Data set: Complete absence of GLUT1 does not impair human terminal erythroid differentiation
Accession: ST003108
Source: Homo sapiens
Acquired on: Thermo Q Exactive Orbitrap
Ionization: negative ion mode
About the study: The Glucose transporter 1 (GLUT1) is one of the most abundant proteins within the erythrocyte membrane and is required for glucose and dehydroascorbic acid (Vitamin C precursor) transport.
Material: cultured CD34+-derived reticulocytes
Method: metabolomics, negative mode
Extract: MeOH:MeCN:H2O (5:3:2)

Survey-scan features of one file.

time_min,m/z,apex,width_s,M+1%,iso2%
2.53,156.0654,8.4e3,12,-,-
2.53,150.0079,5.8e3,3,-,-
2.53,642.5752,4.6e4,25,-,-
2.53,700.4814,3.1e4,12,-,-
2.53,487.4189,1.5e4,8,-,-
2.53,298.2467,1.1e4,2,-,-
2.53,159.1015,1.1e4,7,-,-
2.53,299.0987,1.0e4,3,-,-
2.53,99.0436,1.0e4,8,-,-
2.53,255.1963,9.6e3,10,-,-
2.53,237.0980,9.2e3,9,-,-
2.53,765.5595,7.9e3,4,-,-
2.54,168.9882,2.0e4,84,-,-
2.54,173.1172,1.2e4,11,-,-
2.54,187.0602,1.0e4,3,-,-
2.54,257.1392,9.5e3,3,-,-
2.54,153.0909,7.7e3,3,-,-
2.54,98.9703,7.5e3,2,-,-
2.54,96.0075,7.2e3,2,-,-
2.55,146.9646,1.0e4,17,-,-
2.55,237.1492,1.0e4,9,-,-
2.55,159.0287,8.2e3,7,-,-
2.55,113.0593,7.1e3,3,-,-
2.55,158.9742,2.8e4,17,-,-
2.55,136.8973,1.8e4,5,-,-
2.55,367.2437,1.6e4,8,-,-
2.55,241.1077,1.0e4,40,-,-
2.55,183.1017,9.7e3,3,-,-
2.55,158.0810,9.1e3,6,-,-
2.56,403.3245,5.2e4,41,32,-
2.56,838.5601,4.2e4,10,53,-
2.56,671.4463,3.7e4,3,71,-
2.56,785.6700,3.0e4,9,-,-
2.56,387.2933,2.9e4,28,-,-
2.56,361.2777,2.6e4,34,-,-
2.56,309.2047,2.3e4,1,-,-
2.56,295.1891,1.9e4,1,-,-
2.56,535.3512,1.6e4,8,-,-
2.56,447.2359,1.4e4,6,-,-
2.56,433.2628,1.3e4,4,-,-
2.56,549.3828,1.2e4,26,-,-
2.56,678.4530,1.1e4,5,-,-
2.56,150.0006,1.1e4,29,-,-
2.56,259.1183,9.2e3,3,-,-
2.57,579.3571,7.3e4,37,-,-
2.57,160.9341,7.0e4,19,-,-
2.57,471.2625,4.7e4,31,-,-
2.57,306.1345,4.3e4,1,-,-
2.57,684.4553,4.3e4,20,95,-
2.57,71.0122,3.5e4,49,-,-
2.57,299.2590,2.9e4,2,-,-
2.57,465.3069,2.8e4,33,34,-
2.57,528.3090,2.2e4,3,-,-
2.57,122.9743,1.8e4,7,-,-
2.57,451.2105,1.8e4,1,-,-
2.57,719.5345,1.5e4,14,-,-
2.57,144.0442,1.5e4,12,-,-
2.57,466.3299,1.4e4,7,-,-
2.57,145.0494,1.2e4,5,-,-
2.57,561.4369,1.1e4,16,-,-
2.57,816.5351,1.0e4,8,-,-
2.57,145.0857,9.6e3,11,-,-
2.57,166.0134,8.9e3,21,-,-
2.57,824.5445,8.9e3,3,-,-
2.57,685.4623,7.3e4,9,65,-
2.57,399.3226,6.3e4,2,-,-
2.57,138.0183,5.3e4,35,-,-
2.57,816.5760,5.1e4,17,54,-
2.57,723.4787,4.7e4,3,113,-
2.57,802.5601,4.5e4,25,-,-
2.57,744.5547,4.5e4,22,59,-
2.57,752.5590,4.4e4,6,43,-
2.57,705.5711,4.2e4,12,-,-
2.57,329.2486,4.1e4,2,-,-
2.57,216.8531,4.1e4,20,-,-
2.57,747.5666,3.9e4,20,-,-
2.57,377.2734,3.8e4,12,-,-
2.57,461.1156,3.8e4,3,39,-
2.57,777.5632,3.4e4,14,-,-
2.57,736.4922,3.3e4,13,-,-
2.57,615.3602,2.5e4,7,-,-
2.57,247.1699,2.4e4,2,-,-
2.57,415.2338,2.3e4,2,-,-
2.57,547.4214,2.1e4,21,-,-
2.57,888.5696,2.1e4,6,-,-
2.57,585.5282,2.0e4,9,-,-
2.57,509.2607,2.0e4,24,-,-
2.57,762.5849,1.9e4,10,-,-
2.57,643.5762,1.7e4,13,-,-
2.57,611.3290,1.6e4,6,-,-
2.57,764.5548,1.6e4,15,-,-
2.57,868.6070,1.6e4,8,-,-
2.57,680.4775,1.5e4,8,-,-
2.57,539.3252,1.5e4,6,-,-
2.57,733.5504,1.5e4,25,-,-
2.57,705.9805,1.5e4,4,-,-
2.57,854.5908,1.5e4,10,-,-
2.57,838.4330,1.5e4,4,-,-
2.57,156.9896,1.4e4,13,-,-
2.57,717.5267,1.4e4,9,-,-
